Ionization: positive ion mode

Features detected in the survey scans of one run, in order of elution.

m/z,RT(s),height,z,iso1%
185.986,800,1.2e1,-,-
101.236,800,1.0e1,-,-
146.959,800,8.0e0,-,-
223.992,801,1.9e1,-,-
137.966,801,1.7e1,-,-
149.025,801,8.1e0,-,-
281.052,801,7.1e0,-,-
199.173,802,1.6e1,-,-
295.893,802,1.2e1,-,-
111.972,802,8.1e0,-,-
159.963,802,6.1e0,-,-
247.885,802,4.9e0,-,-
241.886,803,1.1e1,-,-
423.334,803,8.1e0,-,-
512.425,803,7.5e0,-,-
528.402,804,1.1e1,-,-
135.930,804,5.1e0,-,-
252.866,805,1.6e1,-,-
102.131,805,1.2e1,-,-
403.237,806,2.0e1,-,-
313.911,806,1.4e1,-,-
245.882,807,1.3e1,-,-
185.925,807,1.1e1,-,-
149.030,807,9.1e0,-,-
100.365,807,7.1e0,-,-
111.961,807,6.6e0,-,-
328.866,807,4.1e0,-,-
133.933,808,8.1e0,-,-
100.066,808,5.1e0,-,-
170.101,808,5.1e0,-,-
255.237,809,7.1e0,-,-
154.968,810,1.0e1,-,-
101.401,810,5.1e0,-,-
702.529,811,2.9e1,-,-
250.866,811,2.2e1,-,-
181.926,811,1.3e1,-,-
396.332,811,1.2e1,-,-
110.022,811,8.1e0,-,-
163.965,811,6.1e0,-,-
126.959,811,5.1e0,-,-
101.071,812,1.8e1,-,-
178.993,812,7.1e0,-,-
109.969,812,6.1e0,-,-
484.397,813,1.8e1,-,-
293.887,813,1.7e1,-,-
282.278,813,1.6e1,-,-
146.985,813,1.0e1,-,-
116.976,813,8.4e0,-,-
106.909,813,6.1e0,-,-
137.967,814,1.8e1,-,-
161.973,814,1.5e1,-,-
186.928,814,1.2e1,-,-
124.964,815,1.4e1,-,-
119.964,815,7.1e0,-,-
455.375,815,3.0e0,-,-
142.993,816,3.1e1,-,-
149.935,816,1.4e1,-,-
114.016,816,1.4e1,-,-
158.966,816,1.3e1,-,-
396.322,816,1.3e1,-,-
149.025,816,1.2e1,-,-
102.127,816,1.2e1,-,-
285.850,816,7.1e0,-,-
100.329,816,5.1e0,-,-
289.849,817,8.1e0,-,-
100.312,817,5.1e0,-,-
183.927,818,8.1e0,-,-
128.032,818,7.0e0,-,-
158.008,818,5.1e0,-,-
336.328,819,3.0e1,-,-
113.968,819,2.0e1,-,-
153.959,819,8.1e0,-,-
729.546,819,7.1e0,-,-
117.963,820,3.0e1,-,-
147.944,820,2.4e1,-,-
113.964,820,2.0e1,-,-
313.909,820,1.1e1,-,-
172.987,820,7.1e0,-,-
498.403,821,9.1e0,-,-
468.390,822,1.6e1,-,-
791.593,822,9.6e0,-,-
685.518,822,9.1e0,-,-
660.512,822,7.9e0,-,-
372.794,822,4.1e0,-,-
185.930,823,1.5e1,-,-
482.829,823,1.1e1,-,-
182.194,823,4.6e0,-,-
142.997,824,3.0e1,-,-
245.886,824,1.5e1,-,-
252.861,824,1.5e1,-,-
141.962,825,1.6e1,-,-
100.357,825,9.0e0,-,-
110.965,825,5.3e0,-,-
187.925,826,1.7e1,-,-
527.439,826,1.5e1,-,-
281.264,826,1.2e1,-,-
572.438,826,1.2e1,-,-
528.425,827,2.3e1,-,-
108.520,827,1.3e1,-,-
335.284,827,1.2e1,-,-
